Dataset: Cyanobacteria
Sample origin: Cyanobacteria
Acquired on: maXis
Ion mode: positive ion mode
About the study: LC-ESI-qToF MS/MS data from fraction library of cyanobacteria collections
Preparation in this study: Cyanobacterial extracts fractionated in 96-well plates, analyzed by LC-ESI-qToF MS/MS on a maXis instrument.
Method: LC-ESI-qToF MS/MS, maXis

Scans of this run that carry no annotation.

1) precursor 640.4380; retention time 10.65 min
BEGIN PEAKS
1. 115.118 57
2. 195.066 67
3. 219.172 66
4. 226.948 47
5. 227.951 56
6. 229.127 67
7. 255.237 60
8. 277.124 75
9. 298.906 53
10. 301.212 56
11. 307.106 54
12. 318.180 85
13. 337.200 67
14. 337.935 80
15. 370.347 56
16. 421.251 106
17. 432.924 63
18. 438.853 52
19. 439.153 50
20. 505.364 56
21. 505.794 57
22. 533.302 56
23. 541.346 56
24. 544.917 65
25. 577.426 56
26. 578.436 52
27. 621.588 54
28. 629.498 54
29. 637.317 82
30. 637.382 52
31. 637.970 133
32. 638.446 99
33. 638.609 67
34. 638.654 63
35. 638.790 76
36. 640.444 999
END PEAKS

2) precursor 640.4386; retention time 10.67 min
BEGIN PEAKS
1. 65.971 88
2. 219.173 98
3. 226.951 98
4. 255.247 88
5. 293.958 83
6. 306.886 73
7. 313.300 81
8. 329.234 90
9. 390.838 92
10. 402.843 77
11. 420.888 81
12. 460.349 77
13. 469.321 104
14. 472.807 81
15. 493.319 100
16. 532.322 73
17. 539.158 102
18. 573.450 81
19. 583.372 92
20. 597.829 102
21. 604.338 75
22. 623.520 90
23. 633.735 85
24. 636.458 92
25. 637.312 88
26. 637.469 73
27. 638.337 100
28. 638.430 125
29. 638.547 73
30. 640.445 999
END PEAKS

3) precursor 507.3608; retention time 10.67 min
BEGIN PEAKS
1. 100.981 54
2. 184.889 74
3. 215.143 52
4. 221.119 68
5. 242.280 68
6. 256.299 47
7. 265.098 57
8. 270.310 55
9. 294.054 52
10. 306.889 68
11. 336.189 77
12. 344.165 62
13. 364.217 67
14. 371.155 47
15. 394.233 105
16. 439.166 61
17. 442.283 58
18. 457.245 55
19. 458.008 67
20. 459.222 72
21. 471.129 61
22. 480.245 57
23. 487.264 183
24. 487.771 152
25. 488.277 123
26. 488.532 50
27. 488.783 58
28. 489.254 55
29. 489.285 62
30. 489.527 61
31. 489.751 67
32. 504.454 57
33. 505.345 751
34. 505.410 60
35. 507.366 999
END PEAKS

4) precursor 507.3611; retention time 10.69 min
BEGIN PEAKS
1. 158.961 40
2. 226.256 45
3. 226.978 61
4. 256.300 51
5. 264.056 41
6. 270.966 47
7. 283.110 56
8. 284.304 47
9. 287.855 52
10. 326.808 41
11. 370.140 40
12. 371.154 83
13. 395.238 52
14. 425.863 45
15. 439.133 45
16. 439.174 70
17. 442.886 54
18. 451.294 48
19. 464.213 43
20. 465.178 46
21. 466.381 47
22. 470.909 41
23. 480.271 49
24. 487.271 93
25. 487.771 104
26. 488.273 39
27. 488.770 62
28. 489.286 41
29. 496.454 35
30. 504.520 46
31. 505.349 205
32. 505.431 72
33. 507.366 999
END PEAKS

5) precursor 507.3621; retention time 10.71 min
BEGIN PEAKS
1. 184.904 184
2. 186.881 133
3. 193.045 113
4. 226.942 122
5. 235.226 105
6. 254.865 102
7. 256.268 139
8. 278.225 108
9. 284.297 125
10. 290.006 105
11. 306.898 156
12. 308.904 122
13. 319.096 119
14. 336.124 116
15. 352.313 99
16. 371.168 99
17. 395.826 110
18. 402.970 127
19. 409.722 136
20. 411.307 99
21. 437.213 99
22. 455.425 102
23. 467.782 102
24. 473.772 105
25. 487.265 388
26. 487.784 105
27. 488.290 105
28. 488.448 130
29. 488.782 144
30. 489.295 130
31. 489.476 122
32. 504.188 113
33. 504.934 125
34. 505.338 201
35. 505.446 136
36. 507.363 999
END PEAKS

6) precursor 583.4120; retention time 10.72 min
BEGIN PEAKS
1. 105.069 85
2. 161.060 135
3. 162.062 70
4. 179.072 412
5. 181.222 98
6. 189.052 102
7. 193.050 92
8. 197.076 76
9. 207.063 305
10. 208.069 87
11. 224.947 79
12. 225.077 999
13. 225.915 72
14. 226.076 148
15. 226.944 83
16. 227.950 78
17. 255.056 76
18. 258.916 90
19. 281.140 124
20. 282.138 135
21. 299.151 408
22. 334.105 72
23. 379.922 129
24. 394.268 142
25. 411.271 107
26. 412.275 107
27. 467.332 135
28. 482.563 90
29. 492.552 78
30. 515.905 76
31. 537.583 102
32. 579.671 72
33. 580.613 94
34. 580.702 72
35. 581.387 74
36. 581.436 96
END PEAKS

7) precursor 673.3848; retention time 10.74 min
BEGIN PEAKS
1. 158.989 66
2. 161.057 114
3. 179.070 72
4. 188.102 67
5. 200.955 96
6. 203.108 84
7. 207.065 99
8. 225.112 64
9. 226.949 92
10. 237.107 108
11. 250.137 63
12. 281.141 63
13. 294.134 63
14. 294.952 63
15. 303.195 70
16. 321.129 72
17. 361.232 96
18. 421.256 287
19. 433.246 82
20. 435.263 78
21. 473.344 62
22. 489.328 112
23. 545.378 84
24. 545.429 62
25. 546.375 67
26. 587.403 72
27. 605.403 999
28. 605.479 79
29. 606.405 232
30. 607.404 106
31. 637.383 67
32. 640.438 89
33. 640.945 68
34. 641.429 68
35. 669.977 74
36. 670.662 67
END PEAKS

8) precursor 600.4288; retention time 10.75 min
BEGIN PEAKS
1. 101.041 64
2. 123.046 71
3. 133.065 236
4. 135.044 68
5. 147.041 65
6. 151.075 156
7. 161.061 447
8. 179.070 381
9. 189.053 295
10. 197.078 261
11. 207.065 564
12. 225.076 999
13. 226.078 76
14. 226.951 183
15. 276.128 68
16. 281.138 125
17. 299.149 108
18. 321.134 149
19. 338.203 95
20. 376.185 75
21. 378.237 67
22. 393.266 68
23. 411.276 180
24. 430.911 76
25. 433.255 608
26. 488.307 205
27. 489.300 87
28. 490.311 241
29. 493.280 219
30. 523.393 85
31. 524.415 75
32. 545.382 440
33. 545.439 67
34. 597.466 141
35. 598.398 68
36. 600.425 341
END PEAKS

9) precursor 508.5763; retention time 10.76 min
BEGIN PEAKS
1. 163.108 57
2. 221.080 71
3. 226.941 62
4. 266.796 74
5. 270.305 71
6. 274.055 62
7. 281.102 77
8. 284.296 75
9. 285.819 57
10. 288.794 68
11. 305.841 65
12. 308.936 63
13. 329.241 60
14. 354.799 62
15. 371.159 74
16. 374.891 62
17. 376.886 68
18. 413.247 60
19. 439.179 69
20. 440.857 63
21. 442.871 72
22. 449.326 57
23. 464.513 74
24. 468.855 60
25. 472.465 71
26. 481.253 77
27. 487.276 119
28. 487.757 63
29. 488.274 65
30. 489.210 65
31. 505.356 224
32. 505.825 66
33. 506.355 568
34. 506.447 83
35. 506.573 114
36. 508.582 999
END PEAKS

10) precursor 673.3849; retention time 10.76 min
BEGIN PEAKS
1. 161.058 78
2. 180.069 50
3. 189.056 49
4. 189.103 52
5. 206.092 58
6. 207.065 90
7. 225.074 362
8. 226.950 92
9. 233.088 51
10. 243.083 56
11. 250.151 49
12. 251.089 73
13. 311.295 55
14. 312.152 53
15. 335.217 73
16. 375.454 49
17. 403.212 50
18. 404.894 50
19. 433.250 115
20. 434.263 72
21. 493.276 143
22. 498.915 50
23. 545.376 243
24. 546.384 75
25. 567.403 52
26. 602.425 138
27. 604.470 72
28. 605.402 999
29. 605.486 56
30. 605.669 53
31. 606.404 423
32. 607.417 68
33. 608.402 86
34. 640.444 88
35. 640.954 52
36. 641.963 70
END PEAKS

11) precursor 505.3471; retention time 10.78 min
BEGIN PEAKS
1. 180.874 58
2. 184.889 66
3. 203.142 46
4. 226.942 54
5. 228.209 47
6. 256.268 83
7. 256.291 61
8. 271.149 46
9. 271.316 53
10. 281.105 124
11. 282.102 58
12. 302.865 59
13. 309.051 49
14. 320.863 142
15. 321.864 46
16. 338.173 56
17. 371.155 57
18. 388.864 82
19. 393.221 78
20. 394.240 49
21. 401.321 58
22. 437.773 62
23. 453.524 46
24. 457.312 47
25. 460.860 49
26. 484.278 53
27. 487.274 59
28. 487.779 61
29. 488.276 49
30. 501.710 80
31. 503.026 49
32. 503.322 47
33. 503.392 53
34. 503.441 54
35. 503.818 52
36. 505.349 999
END PEAKS

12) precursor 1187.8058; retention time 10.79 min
BEGIN PEAKS
1. 225.070 61
2. 226.952 75
3. 275.169 48
4. 278.042 43
5. 279.161 46
6. 420.862 40
7. 442.856 40
8. 445.007 41
9. 475.506 46
10. 499.430 47
11. 507.199 40
12. 510.841 41
13. 515.412 44
14. 545.392 55
15. 546.083 49
16. 546.381 45
17. 600.422 55
18. 601.433 74
19. 602.433 102
20. 603.432 118
21. 604.527 56
22. 605.051 58
23. 605.401 999
24. 606.404 411
25. 607.414 121
26. 691.439 54
27. 714.850 66
28. 740.918 45
29. 822.687 41
30. 883.328 41
31. 974.829 45
32. 981.789 44
33. 1017.641 43
34. 1017.726 49
35. 1096.620 45
36. 1120.675 45
END PEAKS

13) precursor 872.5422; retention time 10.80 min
BEGIN PEAKS
1. 158.962 103
2. 184.897 61
3. 216.101 63
4. 226.948 368
5. 243.941 64
6. 282.811 74
7. 300.904 63
8. 308.184 59
9. 326.170 135
10. 327.179 97
11. 332.150 74
12. 349.171 78
13. 350.164 61
14. 354.174 120
15. 372.178 151
16. 390.191 197
17. 392.175 68
18. 430.914 132
19. 498.899 112
20. 602.438 88
21. 602.586 62
22. 605.401 233
23. 606.410 91
24. 619.428 75
25. 701.427 85
26. 702.867 123
27. 758.393 62
28. 761.471 65
29. 791.567 78
30. 812.523 229
31. 813.537 167
32. 869.592 96
33. 869.659 68
34. 869.745 65
35. 870.580 78
36. 872.547 999
END PEAKS

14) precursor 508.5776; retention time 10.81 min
BEGIN PEAKS
1. 158.965 67
2. 270.324 50
3. 277.200 46
4. 281.097 45
5. 284.292 64
6. 285.289 44
7. 305.837 52
8. 306.894 86
9. 322.110 44
10. 333.093 44
11. 347.328 49
12. 358.443 54
13. 371.162 45
14. 400.309 47
15. 413.262 77
16. 440.868 46
17. 454.143 67
18. 459.895 57
19. 461.257 54
20. 471.789 45
21. 487.269 60
22. 487.766 56
23. 489.116 49
24. 505.353 245
25. 506.363 85
26. 506.527 94
27. 506.567 76
28. 508.581 999
END PEAKS

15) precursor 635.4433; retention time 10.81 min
BEGIN PEAKS
1. 141.099 75
2. 146.060 65
3. 158.962 271
4. 194.130 60
5. 226.952 655
6. 227.959 82
7. 252.155 69
8. 290.925 73
9. 294.934 131
10. 297.046 72
11. 346.361 83
12. 354.891 62
13. 362.924 250
14. 363.939 67
15. 365.931 72
16. 388.844 65
17. 390.243 111
18. 393.193 75
19. 395.216 60
20. 409.194 119
21. 410.197 95
22. 411.202 106
23. 430.867 62
24. 430.911 155
25. 431.892 67
26. 431.925 69
27. 479.119 62
28. 498.897 166
29. 502.383 73
30. 521.308 196
31. 523.323 150
32. 524.320 131
33. 606.878 65
34. 632.431 137
35. 633.433 524
36. 635.449 999
END PEAKS

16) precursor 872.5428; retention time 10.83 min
BEGIN PEAKS
1. 158.961 148
2. 202.127 61
3. 226.950 269
4. 252.174 86
5. 294.935 68
6. 298.177 81
7. 303.166 69
8. 326.172 107
9. 327.175 70
10. 344.169 99
11. 355.160 64
12. 362.924 181
13. 372.181 105
14. 390.189 130
15. 391.195 64
16. 430.214 70
17. 439.490 86
18. 480.304 67
19. 547.730 63
20. 566.881 139
21. 600.412 86
22. 605.405 188
23. 640.380 81
24. 641.385 69
25. 700.400 75
26. 702.856 122
27. 709.225 62
28. 760.423 65
29. 761.450 88
30. 792.595 65
31. 812.520 169
32. 813.530 62
33. 814.574 76
34. 815.562 68
35. 870.637 95
36. 872.546 999
END PEAKS

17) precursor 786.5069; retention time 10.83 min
BEGIN PEAKS
1. 145.068 63
2. 200.960 72
3. 212.114 54
4. 226.950 215
5. 254.147 88
6. 255.152 54
7. 256.159 60
8. 282.146 106
9. 300.153 121
10. 301.165 85
11. 305.149 85
12. 309.131 59
13. 311.761 59
14. 318.165 90
15. 323.156 59
16. 328.155 169
17. 345.712 55
18. 346.163 207
19. 347.161 106
20. 351.249 54
21. 356.862 59
22. 400.297 69
23. 441.263 56
24. 531.284 56
25. 554.342 109
26. 583.870 98
27. 585.940 59
28. 614.367 69
29. 666.467 87
30. 670.412 54
31. 726.483 86
32. 727.513 139
33. 728.495 57
34. 728.544 86
35. 731.469 60
36. 786.513 999
END PEAKS

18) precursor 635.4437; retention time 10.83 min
BEGIN PEAKS
1. 115.117 60
2. 141.069 58
3. 158.965 208
4. 174.023 53
5. 226.948 299
6. 252.875 54
7. 292.158 115
8. 294.939 56
9. 299.070 59
10. 356.145 77
11. 357.159 49
12. 362.926 403
13. 380.829 45
14. 387.135 73
15. 391.167 45
16. 395.200 82
17. 416.367 51
18. 430.910 313
19. 434.319 69
20. 498.905 112
21. 507.333 59
22. 514.066 59
23. 521.305 168
24. 522.316 103
25. 523.316 108
26. 524.312 101
27. 525.329 56
28. 536.575 53
29. 541.743 54
30. 623.970 59
31. 632.441 109
32. 632.958 56
33. 633.101 53
34. 633.434 607
35. 633.587 68
36. 635.446 999
END PEAKS

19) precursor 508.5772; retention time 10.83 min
BEGIN PEAKS
1. 119.983 60
2. 121.036 66
3. 123.118 84
4. 170.962 65
5. 184.892 63
6. 185.897 82
7. 209.016 80
8. 226.953 130
9. 238.251 89
10. 238.942 70
11. 250.996 65
12. 254.280 68
13. 270.316 60
14. 286.302 75
15. 328.886 68
16. 336.257 65
17. 339.143 65
18. 347.343 65
19. 349.870 60
20. 371.182 101
21. 375.326 77
22. 395.240 75
23. 406.814 85
24. 442.886 90
25. 443.316 63
26. 453.780 70
27. 470.359 72
28. 479.254 85
29. 481.806 65
30. 487.278 128
31. 488.772 77
32. 505.333 92
33. 505.369 106
34. 506.349 141
35. 506.552 128
36. 508.579 999
END PEAKS

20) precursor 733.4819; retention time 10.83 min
BEGIN PEAKS
1. 104.947 111
2. 152.110 109
3. 217.085 96
4. 226.951 271
5. 233.087 103
6. 234.085 102
7. 261.071 133
8. 261.178 105
9. 280.086 84
10. 298.809 84
11. 304.200 94
12. 362.920 125
13. 430.788 113
14. 430.909 300
15. 431.204 102
16. 449.217 117
17. 468.307 92
18. 482.247 84
19. 494.564 177
20. 498.899 97
21. 507.282 129
22. 551.720 90
23. 557.518 113
24. 561.334 302
25. 562.347 310
26. 591.338 92
27. 598.976 90
28. 604.461 143
29. 622.359 86
30. 672.485 88
31. 674.477 139
32. 689.489 90
33. 730.520 249
34. 731.534 191
35. 731.909 103
36. 733.484 999
END PEAKS

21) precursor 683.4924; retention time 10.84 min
BEGIN PEAKS
1. 138.111 229
2. 150.131 205
3. 179.069 233
4. 180.095 257
5. 242.109 430
6. 252.120 224
7. 262.139 588
8. 288.118 266
9. 290.135 271
10. 306.140 224
11. 335.218 430
12. 364.192 210
13. 366.933 243
14. 387.190 210
15. 418.139 285
16. 430.334 215
17. 490.710 247
18. 494.361 229
19. 514.307 523
20. 515.324 233
21. 516.388 285
22. 519.362 929
23. 520.373 303
24. 530.380 219
25. 555.377 224
26. 557.682 210
27. 566.875 210
28. 574.341 252
29. 576.351 266
30. 618.420 210
31. 623.801 247
32. 627.453 294
33. 628.448 360
34. 680.862 219
35. 681.519 364
36. 683.485 999
END PEAKS

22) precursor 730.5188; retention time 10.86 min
BEGIN PEAKS
1. 146.123 145
2. 148.116 142
3. 158.963 250
4. 174.058 145
5. 189.095 184
6. 207.102 178
7. 226.952 574
8. 252.870 205
9. 261.072 211
10. 263.125 148
11. 279.088 335
12. 298.104 148
13. 311.144 160
14. 362.926 184
15. 371.170 145
16. 378.162 145
17. 446.142 142
18. 449.212 528
19. 450.214 193
20. 456.828 142
21. 502.875 142
22. 509.218 214
23. 525.821 190
24. 540.355 154
25. 561.340 724
26. 562.351 154
27. 563.349 211
28. 592.817 139
29. 593.825 142
30. 618.402 229
31. 621.361 250
32. 660.806 263
33. 673.469 344
34. 674.460 278
35. 728.989 145
36. 730.519 999
END PEAKS

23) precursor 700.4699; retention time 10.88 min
BEGIN PEAKS
1. 105.071 44
2. 146.072 45
3. 158.964 102
4. 174.068 48
5. 226.950 220
6. 228.138 66
7. 246.152 101
8. 256.139 135
9. 261.108 56
10. 274.145 133
11. 275.145 68
12. 292.155 68
13. 302.138 102
14. 317.172 47
15. 320.149 152
16. 321.150 96
17. 362.926 109
18. 366.210 45
19. 375.855 51
20. 394.231 61
21. 416.206 68
22. 430.915 164
23. 472.255 58
24. 498.898 68
25. 528.331 151
26. 529.335 136
27. 566.892 60
28. 585.401 47
29. 588.362 102
30. 589.361 45
31. 634.877 50
32. 640.455 249
33. 641.450 125
34. 642.459 87
35. 698.482 76
36. 700.476 999
END PEAKS

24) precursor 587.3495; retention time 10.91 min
BEGIN PEAKS
1. 105.075 42
2. 107.045 47
3. 108.079 32
4. 133.062 39
5. 149.063 35
6. 161.061 39
7. 200.953 33
8. 226.953 42
9. 250.890 40
10. 263.145 33
11. 282.140 41
12. 295.116 46
13. 299.154 33
14. 309.339 33
15. 321.034 45
16. 363.940 35
17. 369.317 42
18. 407.245 129
19. 407.278 43
20. 409.245 45
21. 417.355 34
22. 430.918 40
23. 453.177 44
24. 493.374 38
25. 519.121 38
26. 519.364 999
27. 520.291 36
28. 520.370 505
29. 521.364 79
30. 521.945 37
31. 522.359 50
32. 524.823 38
33. 553.345 40
34. 553.387 46
35. 584.363 36
36. 585.465 62
END PEAKS

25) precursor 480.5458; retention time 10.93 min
BEGIN PEAKS
1. 121.104 56
2. 175.953 109
3. 185.011 52
4. 226.948 59
5. 228.269 53
6. 268.300 59
7. 285.053 57
8. 302.152 67
9. 381.222 46
10. 394.438 46
11. 402.734 72
12. 435.349 47
13. 445.780 80
14. 470.071 48
15. 477.313 51
16. 477.348 76
17. 478.320 42
18. 478.546 58
19. 480.548 999
END PEAKS

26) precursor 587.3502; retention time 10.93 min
BEGIN PEAKS
1. 141.159 33
2. 161.060 26
3. 163.059 24
4. 194.113 31
5. 200.952 24
6. 208.062 24
7. 244.920 29
8. 255.100 24
9. 269.082 31
10. 290.759 25
11. 312.936 28
12. 320.000 29
13. 331.037 26
14. 335.240 24
15. 359.179 28
16. 379.929 48
17. 385.172 48
18. 404.922 29
19. 407.241 109
20. 419.822 29
21. 454.843 28
22. 463.295 24
23. 474.378 26
24. 513.011 26
25. 518.924 36
26. 519.092 25
27. 519.364 999
28. 520.370 320
29. 521.374 63
30. 522.362 28
31. 522.394 28
32. 524.698 31
33. 554.876 27
34. 555.837 31
35. 584.843 31
36. 585.467 80
END PEAKS

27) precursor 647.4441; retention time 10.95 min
BEGIN PEAKS
1. 148.000 42
2. 158.955 40
3. 174.028 50
4. 226.948 104
5. 233.190 45
6. 243.947 53
7. 290.968 57
8. 293.077 44
9. 294.059 42
10. 294.933 50
11. 305.161 39
12. 311.072 40
13. 312.035 44
14. 324.134 42
15. 340.955 41
16. 341.378 42
17. 361.399 38
18. 362.921 45
19. 388.839 41
20. 418.256 43
21. 423.191 38
22. 430.918 41
23. 446.871 40
24. 447.717 39
25. 472.229 39
26. 487.967 50
27. 519.376 60
28. 534.328 69
29. 535.321 60
30. 536.311 45
31. 536.349 40
32. 537.333 54
33. 565.714 43
34. 590.026 43
35. 644.008 39
36. 647.441 999
END PEAKS

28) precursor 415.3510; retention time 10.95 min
BEGIN PEAKS
1. 206.108 81
2. 233.969 79
3. 283.229 79
4. 412.448 75
5. 413.271 130
6. 413.318 142
7. 415.353 999
END PEAKS

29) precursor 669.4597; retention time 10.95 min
BEGIN PEAKS
1. 171.061 88
2. 207.069 86
3. 226.192 68
4. 226.951 645
5. 227.956 80
6. 284.268 74
7. 302.172 70
8. 311.297 129
9. 313.221 67
10. 336.932 110
11. 343.260 91
12. 362.923 145
13. 363.933 72
14. 382.239 70
15. 430.902 84
16. 431.916 84
17. 498.905 78
18. 500.826 72
19. 511.271 67
20. 534.406 108
21. 547.384 89
22. 557.306 118
23. 578.600 68
24. 598.512 91
25. 600.410 185
26. 601.076 68
27. 602.427 105
28. 602.794 89
29. 603.464 70
30. 605.406 202
31. 606.407 139
32. 610.466 68
33. 665.560 76
34. 666.567 88
35. 667.524 93
36. 669.459 999
END PEAKS

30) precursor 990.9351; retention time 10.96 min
BEGIN PEAKS
1. 155.104 81
2. 158.962 81
3. 226.950 356
4. 243.942 81
5. 253.113 96
6. 287.047 96
7. 315.217 92
8. 325.947 90
9. 341.190 79
10. 368.780 79
11. 381.119 105
12. 418.203 79
13. 482.255 92
14. 492.969 94
15. 494.562 999
16. 494.662 92
17. 495.338 146
18. 495.564 414
19. 496.358 88
20. 496.568 150
21. 498.905 255
22. 519.357 127
23. 520.359 86
24. 583.882 84
25. 688.495 101
26. 718.841 94
27. 719.837 81
28. 728.465 90
29. 746.805 92
30. 760.431 82
31. 790.530 88
32. 823.445 88
33. 867.796 101
34. 939.173 86
35. 965.559 79
36. 988.625 141
END PEAKS
